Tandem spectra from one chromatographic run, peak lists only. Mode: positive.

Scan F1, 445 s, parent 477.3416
{89.0589 ... 6%, 199.1738 ... 7%, 255.2295 ... 100%, 256.2382 ... 15%, 283.2626 ... 20%, 287.7088 ... 7%, 338.2977 ... 4%, 417.7427 ... 4%}

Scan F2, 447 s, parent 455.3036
{81.0704 ... 6%, 83.0843 ... 7%, 98.9845 ... 7%, 119.0682 ... 6%, 161.1319 ... 8%, 171.1356 ... 12%, 178.8959 ... 5%, 185.1318 ... 6%, 198.0144 ... 6%, 204.1815 ... 6%, 227.2078 ... 5%, 234.1917 ... 6%, 283.2553 ... 7%, 309.2735 ... 5%, 315.2341 ... 8%, 315.2687 ... 5%, 354.1016 ... 7%, 379.2561 ... 4%, 393.2882 ... 8%, 452.6751 ... 5%, 453.3208 ... 7%, 455.2970 ... 100%}

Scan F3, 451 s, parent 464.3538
{81.0702 ... 4%, 102.0715 ... 4%, 119.0758 ... 6%, 133.1013 ... 10%, 146.0921 ... 5%, 227.1872 ... 4%, 240.1481 ... 4%, 283.2610 ... 100%, 284.2682 ... 16%, 287.2701 ... 8%}

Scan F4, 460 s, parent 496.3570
{80.0544 ... 4%, 87.0456 ... 7%, 89.0590 ... 15%, 117.0901 ... 8%, 133.0854 ... 18%, 177.1109 ... 7%, 179.1075 ... 4%, 188.1106 ... 4%, 283.2646 ... 100%, 284.2678 ... 18%, 285.2683 ... 6%, 477.3737 ... 16%, 485.8374 ... 5%, 494.4024 ... 11%, 494.5691 ... 6%}

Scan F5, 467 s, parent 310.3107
{95.0862 ... 6%, 98.1036 ... 6%, 109.0972 ... 6%, 111.1169 ... 6%, 116.9994 ... 10%, 117.0894 ... 10%, 135.1159 ... 8%, 137.1298 ... 6%, 142.1213 ... 7%, 170.1508 ... 8%, 198.1808 ... 8%, 213.1712 ... 6%, 240.2371 ... 7%, 268.2999 ... 12%, 270.3213 ... 12%, 276.8715 ... 7%, 290.8860 ... 6%, 293.2811 ... 8%, 294.2991 ... 6%, 304.8605 ... 8%, 308.3249 ... 12%, 310.3067 ... 100%}

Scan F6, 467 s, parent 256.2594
{235.2895 ... 5%, 238.2583 ... 6%, 239.1493 ... 10%, 241.1223 ... 5%, 256.2616 ... 100%}

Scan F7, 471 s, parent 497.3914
{102.0665 ... 22%, 109.0998 ... 19%, 133.0878 ... 64%, 150.1380 ... 19%, 171.1364 ... 91%, 172.1340 ... 20%, 180.0353 ... 19%, 199.1705 ... 21%, 208.2226 ... 23%, 211.1221 ... 23%, 227.1977 ... 100%, 228.2044 ... 57%, 310.1894 ... 20%, 311.2956 ... 45%, 313.3086 ... 27%, 435.3326 ... 22%, 478.3865 ... 30%, 494.4019 ... 32%, 494.5565 ... 56%, 495.3310 ... 52%, 495.5767 ... 39%, 495.8188 ... 20%}

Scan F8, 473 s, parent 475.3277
{81.0719 ... 9%, 89.0573 ... 16%, 110.0982 ... 10%, 115.0755 ... 9%, 115.1127 ... 9%, 133.0836 ... 32%, 153.0850 ... 9%, 171.1371 ... 46%, 172.1327 ... 16%, 177.1143 ... 17%, 179.1763 ... 9%, 199.1691 ... 37%, 227.1984 ... 32%, 283.2615 ... 100%, 284.2645 ... 12%, 291.9263 ... 10%, 309.2725 ... 14%, 311.2957 ... 78%, 312.2987 ... 23%, 418.3185 ... 11%, 435.3758 ... 13%, 472.3714 ... 19%}

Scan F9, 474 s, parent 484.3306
{85.1004 ... 4%, 87.0448 ... 8%, 89.0583 ... 12%, 133.0858 ... 6%, 133.0989 ... 6%, 144.0758 ... 4%, 163.1507 ... 4%, 173.1527 ... 9%, 205.2074 ... 5%, 219.1997 ... 4%, 221.1368 ... 5%, 227.1993 ... 10%, 250.1707 ... 6%, 255.1421 ... 5%, 267.2641 ... 8%, 311.2162 ... 4%, 311.2941 ... 100%, 312.2945 ... 38%, 343.7447 ... 5%, 351.1963 ... 7%, 481.2593 ... 6%, 482.3653 ... 8%}

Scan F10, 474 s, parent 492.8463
{89.0584 ... 22%, 133.0857 ... 17%, 177.1131 ... 13%, 297.2789 ... 11%, 298.2781 ... 4%, 311.2950 ... 100%, 312.2958 ... 20%}

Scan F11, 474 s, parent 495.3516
{87.0426 ... 4%, 89.0592 ... 20%, 133.0843 ... 24%, 155.0975 ... 5%, 177.1096 ... 18%, 267.2646 ... 6%, 311.2941 ... 100%, 312.2967 ... 18%}

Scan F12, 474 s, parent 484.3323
{166.0876 ... 12%, 267.2694 ... 16%, 311.2933 ... 100%, 312.2982 ... 21%, 351.2080 ... 5%, 481.3479 ... 6%}

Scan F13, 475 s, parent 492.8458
{89.0586 ... 20%, 133.0847 ... 19%, 155.0975 ... 7%, 177.1096 ... 11%, 221.1382 ... 6%, 297.2758 ... 5%, 311.2944 ... 100%, 312.2969 ... 13%}

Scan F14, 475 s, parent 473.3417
{89.0591 ... 28%, 117.0900 ... 4%, 133.0845 ... 33%, 171.1358 ... 4%, 177.1107 ... 20%, 221.1368 ... 8%, 311.2455 ... 5%, 311.2937 ... 100%, 312.2973 ... 24%, 313.2995 ... 5%}

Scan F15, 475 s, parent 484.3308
{89.0597 ... 9%, 95.0825 ... 4%, 133.0844 ... 14%, 166.0915 ... 6%, 267.2679 ... 4%, 311.2942 ... 100%, 312.2943 ... 18%, 464.4077 ... 4%, 481.3524 ... 6%}

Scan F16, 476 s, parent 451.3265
{81.0674 ... 4%, 85.1006 ... 7%, 87.0426 ... 10%, 89.0581 ... 34%, 90.0647 ... 5%, 99.1187 ... 5%, 124.0804 ... 4%, 133.0844 ... 45%, 171.1344 ... 12%, 177.1101 ... 10%, 223.1388 ... 5%, 227.1997 ... 16%, 231.2000 ... 5%, 265.1662 ... 5%, 311.2936 ... 100%, 312.2955 ... 26%, 391.2625 ... 4%}

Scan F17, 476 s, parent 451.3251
{87.0462 ... 6%, 89.0581 ... 34%, 90.0637 ... 6%, 95.0832 ... 5%, 97.1000 ... 5%, 98.9825 ... 5%, 111.1189 ... 4%, 133.0844 ... 38%, 171.1354 ... 11%, 177.1109 ... 26%, 221.1408 ... 7%, 222.1383 ... 4%, 227.1951 ... 12%, 267.2685 ... 10%, 311.2523 ... 4%, 311.2941 ... 100%, 312.2962 ... 44%, 313.3010 ... 7%}

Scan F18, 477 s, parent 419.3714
{83.0885 ... 11%, 85.1027 ... 7%, 89.0584 ... 100%, 95.0890 ... 7%, 107.0677 ... 5%, 109.1028 ... 7%, 111.1149 ... 6%, 113.1324 ... 6%, 123.1139 ... 6%, 131.0723 ... 9%, 133.0851 ... 30%, 152.0952 ... 9%, 161.1379 ... 8%, 177.0357 ... 9%, 177.1039 ... 22%, 195.0984 ... 7%, 195.1235 ... 47%, 225.2468 ... 5%, 243.1768 ... 7%, 313.3102 ... 10%, 417.2144 ... 7%, 419.3772 ... 100%}

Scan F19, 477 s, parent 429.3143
{81.0676 ... 4%, 87.0425 ... 5%, 89.0584 ... 34%, 90.0622 ... 4%, 95.0863 ... 10%, 109.1030 ... 4%, 133.0852 ... 10%, 134.0902 ... 16%, 155.1409 ... 5%, 177.1099 ... 20%, 221.1366 ... 5%, 267.2659 ... 9%, 283.2588 ... 6%, 299.2590 ... 4%, 309.2004 ... 5%, 309.2617 ... 5%, 311.2040 ... 5%, 311.2956 ... 100%, 312.2913 ... 14%, 323.2929 ... 5%, 324.3156 ... 4%, 427.3069 ... 8%}

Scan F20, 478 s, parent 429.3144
{81.0682 ... 7%, 89.0586 ... 33%, 95.0911 ... 8%, 97.0980 ... 9%, 103.0752 ... 8%, 133.0840 ... 51%, 138.1358 ... 7%, 153.1667 ... 6%, 155.0988 ... 7%, 177.1117 ... 16%, 178.1102 ... 7%, 200.1772 ... 7%, 227.2028 ... 21%, 265.1667 ... 10%, 267.2638 ... 8%, 311.2957 ... 100%, 312.2933 ... 14%, 313.3098 ... 6%, 324.3118 ... 7%, 377.3203 ... 7%, 415.2442 ... 7%, 426.7913 ... 10%}

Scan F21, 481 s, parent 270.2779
{176.9622 ... 4%, 270.2779 ... 100%}

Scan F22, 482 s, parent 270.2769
{83.0866 ... 6%, 84.0784 ... 6%, 95.0867 ... 7%, 111.1174 ... 3%, 210.2203 ... 5%, 270.2805 ... 100%}

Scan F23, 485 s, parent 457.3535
{89.0469 ... 15%, 104.0403 ... 11%, 138.1281 ... 6%, 166.1635 ... 10%, 177.1620 ... 10%, 181.1513 ... 8%, 283.2531 ... 5%, 307.3047 ... 8%, 309.2810 ... 12%, 311.2900 ... 68%, 312.2940 ... 20%, 321.3238 ... 8%, 387.3955 ... 7%, 409.7263 ... 11%, 446.0680 ... 9%, 454.3182 ... 8%, 455.2661 ... 5%, 455.3134 ... 6%, 455.3591 ... 28%, 455.5020 ... 6%, 457.3560 ... 100%}

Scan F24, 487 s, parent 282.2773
{89.0454 ... 6%, 95.0842 ... 9%, 108.0884 ... 6%, 123.1157 ... 9%, 133.0889 ... 5%, 135.0930 ... 7%, 157.1196 ... 5%, 187.0933 ... 6%, 244.0369 ... 7%, 263.2356 ... 8%, 264.2594 ... 7%, 266.2833 ... 8%, 277.8763 ... 6%, 282.2755 ... 100%}

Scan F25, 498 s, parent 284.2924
{81.0691 ... 7%, 85.1007 ... 6%, 88.0715 ... 9%, 89.0561 ... 7%, 195.1658 ... 5%, 238.2545 ... 8%, 242.2499 ... 7%, 259.8889 ... 4%, 266.8447 ... 7%, 267.2644 ... 6%, 284.2912 ... 100%}

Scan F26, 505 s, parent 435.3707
{98.9828 ... 100%, 267.1681 ... 5%, 358.3529 ... 5%, 433.2988 ... 14%}

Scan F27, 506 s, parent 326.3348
{84.0816 ... 5%, 284.2941 ... 100%, 285.2996 ... 19%}

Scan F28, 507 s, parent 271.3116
{127.1498 ... 24%, 133.8916 ... 13%, 155.1792 ... 20%, 205.0714 ... 19%, 241.7284 ... 28%, 271.3135 ... 100%}

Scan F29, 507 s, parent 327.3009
{284.2938 ... 100%, 285.2959 ... 33%, 286.3001 ... 4%}

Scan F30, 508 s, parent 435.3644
{98.9834 ... 100%, 109.0990 ... 5%, 116.9943 ... 10%, 194.9917 ... 8%, 197.0122 ... 7%, 199.9906 ... 5%, 213.0055 ... 4%, 249.0773 ... 5%, 352.1608 ... 5%, 422.4491 ... 6%, 432.3455 ... 5%, 433.2927 ... 13%}

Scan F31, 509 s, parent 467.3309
{83.0852 ... 10%, 109.0983 ... 11%, 123.1125 ... 10%, 141.1611 ... 9%, 177.1104 ... 7%, 183.9252 ... 11%, 195.1309 ... 7%, 207.2078 ... 11%, 227.2006 ... 38%, 242.2447 ... 7%, 254.2786 ... 9%, 270.2707 ... 9%, 315.3013 ... 14%, 346.3607 ... 7%, 407.3741 ... 7%, 421.2997 ... 11%, 422.3234 ... 9%, 433.3109 ... 9%, 448.4080 ... 16%, 465.4063 ... 20%, 465.5047 ... 11%, 467.3345 ... 100%}

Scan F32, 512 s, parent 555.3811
{86.0586 ... 5%, 87.0428 ... 3%, 87.0624 ... 1%, 89.0600 ... 1%, 117.0926 ... 3%, 159.0829 ... 1%, 175.1358 ... 3%, 177.1084 ... 1%, 179.1033 ... 1%, 233.1778 ... 1%, 297.3219 ... 1%, 311.2945 ... 1%, 312.2945 ... 2%, 321.3271 ... 1%, 465.3467 ... 1%, 493.3846 ... 1%, 535.4650 ... 4%, 536.4550 ... 3%, 552.4865 ... 4%, 553.4070 ... 2%, 553.4833 ... 2%, 555.3867 ... 100%}

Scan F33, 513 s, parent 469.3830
{133.0852 ... 3%, 134.0905 ... 2%, 144.9842 ... 2%, 216.8862 ... 2%, 242.2869 ... 2%, 275.2761 ... 1%, 311.2935 ... 3%, 372.2894 ... 1%, 407.2436 ... 1%, 411.3481 ... 1%, 414.8407 ... 1%, 422.3834 ... 1%, 453.3453 ... 2%, 466.3731 ... 2%, 466.4267 ... 1%, 466.9078 ... 1%, 467.0170 ... 1%, 467.2375 ... 2%, 467.2800 ... 1%, 467.3381 ... 19%, 467.5417 ... 2%, 469.3867 ... 100%}

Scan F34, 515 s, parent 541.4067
{87.0432 ... 6%, 103.0692 ... 2%, 118.0910 ... 2%, 157.1198 ... 3%, 171.1355 ... 3%, 191.1836 ... 4%, 199.1317 ... 10%, 215.1276 ... 3%, 250.1396 ... 3%, 259.1541 ... 2%, 274.9636 ... 3%, 282.2912 ... 6%, 283.2647 ... 14%, 307.2466 ... 2%, 311.3083 ... 3%, 312.3056 ... 3%, 313.3120 ... 3%, 354.4090 ... 4%, 465.3619 ... 3%, 538.5063 ... 2%, 539.3911 ... 4%, 541.4075 ... 100%}

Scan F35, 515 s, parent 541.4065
{81.0729 ... 4%, 95.0820 ... 8%, 101.0472 ... 4%, 124.1172 ... 4%, 171.1293 ... 4%, 175.1453 ... 4%, 199.1344 ... 6%, 205.2008 ... 5%, 236.2340 ... 4%, 247.2097 ... 4%, 259.1440 ... 4%, 282.2765 ... 8%, 283.2578 ... 13%, 300.3209 ... 6%, 375.2231 ... 5%, 478.3535 ... 4%, 524.4053 ... 5%, 537.4305 ... 6%, 538.5392 ... 9%, 539.3947 ... 9%, 539.4544 ... 6%, 541.4058 ... 100%}

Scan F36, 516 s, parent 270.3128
{141.1631 ... 2%, 232.2167 ... 6%, 270.3128 ... 100%}

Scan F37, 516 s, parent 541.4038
{82.0756 ... 9%, 95.0775 ... 5%, 124.0857 ... 4%, 131.0663 ... 5%, 145.0832 ... 7%, 149.1810 ... 11%, 160.1062 ... 5%, 199.1341 ... 11%, 199.1730 ... 4%, 227.1900 ... 8%, 263.0874 ... 5%, 283.2566 ... 11%, 283.2828 ... 16%, 284.2901 ... 6%, 300.3057 ... 7%, 369.2278 ... 5%, 418.3784 ... 5%, 538.3853 ... 4%, 538.5316 ... 14%, 539.3803 ... 11%, 539.8136 ... 5%, 541.4084 ... 100%}

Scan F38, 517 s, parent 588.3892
{87.0419 ... 6%, 89.0579 ... 6%, 117.0907 ... 13%, 133.0846 ... 11%, 177.1098 ... 7%, 183.1719 ... 8%, 199.1322 ... 8%, 199.1697 ... 8%, 227.1987 ... 100%, 228.2009 ... 18%, 255.2301 ... 8%, 311.2903 ... 6%, 345.3499 ... 9%, 346.3586 ... 6%, 405.3693 ... 8%, 465.3923 ... 9%, 525.4169 ... 15%, 585.3606 ... 5%, 585.4320 ... 10%, 585.9091 ... 15%, 586.4127 ... 16%, 588.3851 ... 66%}

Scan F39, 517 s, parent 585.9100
{89.0606 ... 8%, 95.0848 ... 4%, 97.1004 ... 5%, 109.0988 ... 6%, 115.1130 ... 5%, 133.0837 ... 5%, 149.1293 ... 4%, 227.1997 ... 100%, 228.2028 ... 8%, 283.2612 ... 5%, 344.3369 ... 5%, 345.3488 ... 10%, 346.3578 ... 7%, 405.3724 ... 10%, 465.3930 ... 7%, 525.4193 ... 6%, 526.4227 ... 5%, 576.5058 ... 5%, 582.8999 ... 4%, 583.4556 ... 4%, 585.9047 ... 20%}

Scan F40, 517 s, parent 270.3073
{85.1010 ... 100%, 86.1022 ... 47%, 202.0668 ... 29%, 225.2829 ... 26%, 255.1342 ... 62%, 260.2179 ... 37%}

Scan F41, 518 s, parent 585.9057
{81.0294 ... 5%, 95.0848 ... 4%, 117.0911 ... 14%, 139.1498 ... 4%, 149.1149 ... 4%, 153.1066 ... 4%, 171.1356 ... 5%, 175.1306 ... 6%, 199.1696 ... 6%, 227.1986 ... 100%, 228.2102 ... 8%, 248.1839 ... 5%, 255.2261 ... 6%, 283.2635 ... 6%, 296.2924 ... 4%, 345.3542 ... 14%, 346.3653 ... 8%, 465.3993 ... 12%, 558.0319 ... 4%, 582.4041 ... 5%, 583.4031 ... 13%, 585.9106 ... 21%}

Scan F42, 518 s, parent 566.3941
{133.0878 ... 9%, 172.7869 ... 5%, 199.1348 ... 9%, 199.1666 ... 6%, 227.1986 ... 100%, 228.2043 ... 22%, 255.2294 ... 7%, 282.2739 ... 9%, 283.2956 ... 5%, 309.2892 ... 7%, 310.3058 ... 12%, 311.3001 ... 4%, 563.3882 ... 5%, 563.8991 ... 7%, 564.4005 ... 6%}

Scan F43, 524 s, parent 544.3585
{99.0780 ... 7%, 117.0878 ... 13%, 133.0845 ... 8%, 177.1125 ... 8%, 214.1482 ... 10%, 227.2014 ... 31%, 255.2281 ... 9%, 267.1788 ... 7%, 283.1815 ... 6%, 291.2242 ... 6%, 316.3219 ... 11%, 323.7208 ... 6%, 345.2047 ... 7%, 366.2886 ... 6%, 399.2129 ... 11%, 427.4135 ... 5%, 523.4917 ... 6%, 541.3391 ... 6%, 541.3986 ... 13%, 542.3596 ... 6%, 542.4422 ... 5%, 544.3611 ... 100%}

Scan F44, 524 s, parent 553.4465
{87.0467 ... 41%, 101.0612 ... 26%, 109.0996 ... 39%, 117.0931 ... 41%, 118.0847 ... 31%, 149.1332 ... 33%, 157.1207 ... 63%, 171.1327 ... 25%, 175.1317 ... 31%, 176.1373 ... 39%, 202.1305 ... 29%, 204.1498 ... 32%, 213.2448 ... 25%, 227.2043 ... 70%, 233.1702 ... 29%, 257.1877 ... 29%, 311.2896 ... 62%, 339.3252 ... 100%, 374.3820 ... 29%, 433.4005 ... 38%, 484.8063 ... 29%, 533.4574 ... 34%}

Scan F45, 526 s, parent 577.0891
{86.0603 ... 23%, 101.0931 ... 9%, 102.0789 ... 6%, 117.0895 ... 31%, 131.0960 ... 7%, 143.1030 ... 6%, 144.1000 ... 11%, 157.1196 ... 9%, 171.1376 ... 100%, 172.1374 ... 7%, 173.1421 ... 7%, 175.1304 ... 15%, 199.1675 ... 93%, 200.1716 ... 19%, 227.1995 ... 95%, 228.2016 ... 15%, 255.2330 ... 70%, 256.2328 ... 13%, 260.1864 ... 8%, 283.2582 ... 6%, 311.2954 ... 6%, 575.3766 ... 7%}

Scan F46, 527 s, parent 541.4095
{87.0415 ... 19%, 145.0854 ... 16%, 219.2091 ... 6%, 224.0629 ... 5%, 233.1714 ... 6%, 256.2605 ... 10%, 260.0143 ... 6%, 281.2926 ... 6%, 282.2736 ... 5%, 283.2866 ... 5%, 308.1990 ... 6%, 365.3217 ... 8%, 422.1600 ... 5%, 433.3367 ... 5%, 472.3357 ... 5%, 521.5161 ... 5%, 538.2499 ... 5%, 538.4016 ... 11%, 538.4702 ... 5%, 538.5126 ... 7%, 538.5861 ... 5%, 541.4111 ... 100%}

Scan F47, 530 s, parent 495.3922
{83.0088 ... 14%, 84.0897 ... 8%, 89.0594 ... 10%, 98.9828 ... 100%, 117.0900 ... 11%, 121.0118 ... 9%, 171.1353 ... 7%, 190.8967 ... 10%, 242.2752 ... 8%, 253.1585 ... 10%, 267.1705 ... 14%, 273.9227 ... 8%, 368.1931 ... 7%, 373.3854 ... 7%, 374.3872 ... 11%, 377.3243 ... 9%, 435.3623 ... 7%, 436.3698 ... 14%, 448.4191 ... 7%, 465.3770 ... 8%, 477.8195 ... 7%, 492.3459 ... 8%}

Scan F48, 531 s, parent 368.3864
{82.0004 ... 6%, 213.1678 ... 5%, 256.2582 ... 5%, 326.3443 ... 12%, 366.3204 ... 6%, 366.3756 ... 7%, 368.3846 ... 100%}

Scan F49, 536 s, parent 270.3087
{111.1156 ... 88%, 164.0497 ... 96%, 251.2310 ... 100%}

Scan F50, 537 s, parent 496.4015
{89.0569 ... 6%, 98.0996 ... 5%, 98.9833 ... 100%, 117.0873 ... 4%, 137.0063 ... 9%, 137.0928 ... 5%, 267.1485 ... 13%, 267.1699 ... 21%, 268.1631 ... 6%, 283.2647 ... 5%, 289.1531 ... 6%, 311.1756 ... 6%, 325.2737 ... 8%, 434.4305 ... 7%, 435.3611 ... 25%, 457.3388 ... 8%, 493.2278 ... 6%, 494.5188 ... 8%, 494.5667 ... 71%}

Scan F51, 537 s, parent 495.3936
{80.9723 ... 8%, 98.9836 ... 100%, 112.0471 ... 5%, 113.1293 ... 10%, 143.1811 ... 7%, 153.0017 ... 6%, 161.1284 ... 5%, 171.1271 ... 8%, 177.1079 ... 6%, 182.0860 ... 9%, 227.2032 ... 7%, 267.1760 ... 26%, 275.2718 ... 5%, 379.3639 ... 7%, 388.3971 ... 5%, 395.2886 ... 5%, 396.3757 ... 8%, 399.0541 ... 5%, 435.3657 ... 23%, 492.4992 ... 8%, 493.2941 ... 5%, 493.5089 ... 6%}

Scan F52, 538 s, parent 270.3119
{76.0220 ... 1%, 85.0988 ... 3%, 100.0740 ... 2%, 141.1585 ... 1%, 228.2346 ... 2%, 270.3138 ... 100%}

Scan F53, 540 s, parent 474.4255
{80.9728 ... 4%, 86.0654 ... 6%, 89.0593 ... 4%, 98.9825 ... 100%, 116.9932 ... 13%, 151.0975 ... 5%, 232.1712 ... 4%, 267.1738 ... 31%, 363.1643 ... 7%, 380.6744 ... 4%, 419.2432 ... 11%, 435.3571 ... 22%, 436.3588 ... 13%, 471.3374 ... 4%, 472.3344 ... 6%, 474.4253 ... 42%}

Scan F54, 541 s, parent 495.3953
{85.1002 ... 5%, 98.9831 ... 100%, 113.1350 ... 7%, 171.1369 ... 6%, 245.1693 ... 7%, 267.1729 ... 23%, 435.3615 ... 20%}

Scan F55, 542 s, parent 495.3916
{98.9835 ... 100%, 109.1017 ... 5%, 147.1132 ... 7%, 171.1361 ... 6%, 255.1621 ... 5%, 255.2277 ... 4%, 267.1696 ... 25%, 268.1759 ... 5%, 286.1853 ... 6%, 381.3342 ... 6%, 435.2917 ... 8%, 435.3575 ... 32%, 436.3642 ... 7%, 453.3280 ... 5%, 465.3791 ... 5%, 493.2203 ... 5%, 493.3034 ... 6%}

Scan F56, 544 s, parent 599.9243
{98.9815 ... 19%, 101.0588 ... 29%, 109.0591 ... 25%, 115.0726 ... 22%, 117.0527 ... 20%, 117.0895 ... 27%, 133.0859 ... 40%, 146.1095 ... 19%, 157.1093 ... 18%, 178.1099 ... 21%, 183.1703 ... 27%, 215.1009 ... 18%, 221.0910 ... 20%, 227.2021 ... 76%, 228.2022 ... 36%, 255.2288 ... 98%, 283.2600 ... 32%, 327.2096 ... 22%, 557.2875 ... 23%, 597.4445 ... 73%, 597.6184 ... 18%, 599.9292 ... 100%}

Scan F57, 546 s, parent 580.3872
{95.0859 ... 8%, 109.0975 ... 5%, 117.0896 ... 14%, 131.0665 ... 4%, 175.1353 ... 7%, 183.1717 ... 5%, 200.1770 ... 5%, 227.1367 ... 5%, 227.2014 ... 11%, 228.2087 ... 9%, 255.2312 ... 12%, 280.2654 ... 6%, 298.8748 ... 4%, 310.3101 ... 6%, 360.2196 ... 5%, 460.4474 ... 5%, 496.8290 ... 4%, 528.3275 ... 4%, 535.5283 ... 5%, 577.9012 ... 13%, 578.4269 ... 9%, 580.3902 ... 100%}

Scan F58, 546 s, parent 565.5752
{117.0894 ... 10%, 175.1306 ... 11%, 281.2961 ... 15%, 282.2788 ... 75%, 283.2797 ... 16%, 299.3026 ... 13%, 300.3102 ... 6%, 309.3233 ... 9%, 310.3087 ... 82%, 311.3149 ... 23%, 327.3379 ... 12%, 328.3436 ... 4%, 565.5674 ... 100%}

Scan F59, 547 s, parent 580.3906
{115.0807 ... 6%, 117.0897 ... 19%, 171.1388 ... 5%, 186.1219 ... 9%, 215.1483 ... 6%, 227.1994 ... 12%, 228.8165 ... 10%, 229.2039 ... 5%, 233.1727 ... 7%, 244.1641 ... 7%, 245.1675 ... 5%, 255.2259 ... 28%, 280.2695 ... 6%, 283.2750 ... 5%, 302.2261 ... 5%, 305.8739 ... 5%, 310.3086 ... 26%, 577.3041 ... 9%, 577.4355 ... 9%, 577.9194 ... 11%, 578.4238 ... 8%, 580.3881 ... 100%}

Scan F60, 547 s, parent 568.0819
{117.0908 ... 13%, 175.1309 ... 13%, 233.1701 ... 6%, 255.2329 ... 5%, 281.2928 ... 10%, 282.2777 ... 100%, 283.2830 ... 30%, 299.3061 ... 14%, 309.3257 ... 16%, 310.3120 ... 76%, 311.3119 ... 30%, 327.3361 ... 20%, 328.3393 ... 6%, 565.5667 ... 82%, 566.5698 ... 30%}

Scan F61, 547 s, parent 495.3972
{98.9826 ... 100%, 99.1183 ... 5%, 116.9949 ... 7%, 171.0880 ... 5%, 203.1256 ... 6%, 217.1946 ... 4%, 225.1566 ... 5%, 264.2445 ... 5%, 267.1667 ... 20%, 315.2872 ... 7%, 435.3582 ... 24%, 436.3764 ... 5%, 457.3399 ... 8%, 480.4174 ... 4%}

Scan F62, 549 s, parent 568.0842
{115.0760 ... 4%, 117.0890 ... 19%, 175.1313 ... 19%, 233.1729 ... 6%, 281.2966 ... 18%, 282.2785 ... 68%, 283.2816 ... 16%, 291.2138 ... 4%, 299.3034 ... 15%, 309.3247 ... 15%, 310.3107 ... 60%, 311.3124 ... 22%, 327.3346 ... 17%, 328.3413 ... 5%, 565.5656 ... 100%, 566.5699 ... 47%}

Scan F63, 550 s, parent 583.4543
{133.0787 ... 4%, 165.1643 ... 4%, 173.1204 ... 6%, 200.0120 ... 6%, 214.1384 ... 5%, 215.0988 ... 4%, 215.1477 ... 6%, 228.8121 ... 5%, 233.1757 ... 4%, 245.1636 ... 4%, 280.2577 ... 4%, 283.2574 ... 6%, 389.2548 ... 4%, 400.4033 ... 5%, 461.4401 ... 4%, 539.3413 ... 4%, 558.0153 ... 10%, 580.3818 ... 12%, 580.8909 ... 12%, 581.4413 ... 5%, 581.8948 ... 4%, 583.4542 ... 100%}

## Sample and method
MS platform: maXis
Study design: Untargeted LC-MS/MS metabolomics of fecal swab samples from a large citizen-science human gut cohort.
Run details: run type: blank
Data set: AmericanGut3K dataset
